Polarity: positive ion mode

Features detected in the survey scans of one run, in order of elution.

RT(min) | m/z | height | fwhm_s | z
9.54 | 149.956 | 8.5e0 | 5 | -
9.57 | 143.960 | 1.7e1 | 6 | -
9.58 | 126.966 | 1.0e1 | 7 | -
9.59 | 144.981 | 4.1e0 | 6 | -
9.61 | 111.984 | 1.9e1 | 4 | -
9.62 | 171.994 | 1.0e1 | 4 | -
9.62 | 130.971 | 6.0e1 | 17 | -
9.62 | 153.987 | 1.0e1 | 5 | -
9.63 | 112.019 | 6.7e1 | 12 | -
9.63 | 172.007 | 1.1e1 | 6 | -
9.64 | 141.967 | 7.0e1 | 10 | -
9.64 | 100.509 | 3.2e1 | 5 | -
9.64 | 176.985 | 9.1e0 | 3 | -
9.64 | 101.505 | 5.1e0 | 5 | -
9.67 | 128.956 | 6.2e1 | 10 | -
9.67 | 156.977 | 1.5e1 | 4 | -
9.68 | 139.994 | 3.2e1 | 5 | -
9.68 | 101.079 | 6.1e0 | 3 | -
9.70 | 114.077 | 6.1e0 | 3 | -
9.71 | 100.512 | 2.8e1 | 6 | -
9.72 | 102.096 | 7.1e0 | 6 | -
9.72 | 113.966 | 7.4e1 | 10 | -
9.72 | 186.958 | 4.3e1 | 7 | -
9.72 | 147.945 | 4.6e0 | 3 | -
9.74 | 293.205 | 8.8e0 | 4 | -
9.74 | 100.010 | 8.1e0 | 2 | -
9.77 | 117.938 | 6.6e0 | 4 | -
9.78 | 143.962 | 2.7e1 | 3 | -
9.78 | 145.948 | 1.3e1 | 5 | -
9.79 | 270.893 | 5.1e0 | 3 | -
9.81 | 130.969 | 4.7e1 | 4 | -
9.82 | 114.971 | 9.7e0 | 7 | -
9.83 | 183.089 | 6.0e1 | 6 | -
9.83 | 140.999 | 2.0e1 | 6 | -
9.83 | 102.030 | 6.1e0 | 8 | -
9.83 | 126.968 | 8.4e0 | 5 | -
9.84 | 141.966 | 7.2e1 | 8 | -
9.84 | 111.984 | 2.4e1 | 7 | -
9.86 | 596.331 | 5.1e0 | 5 | -
9.86 | 335.196 | 4.1e0 | 4 | -
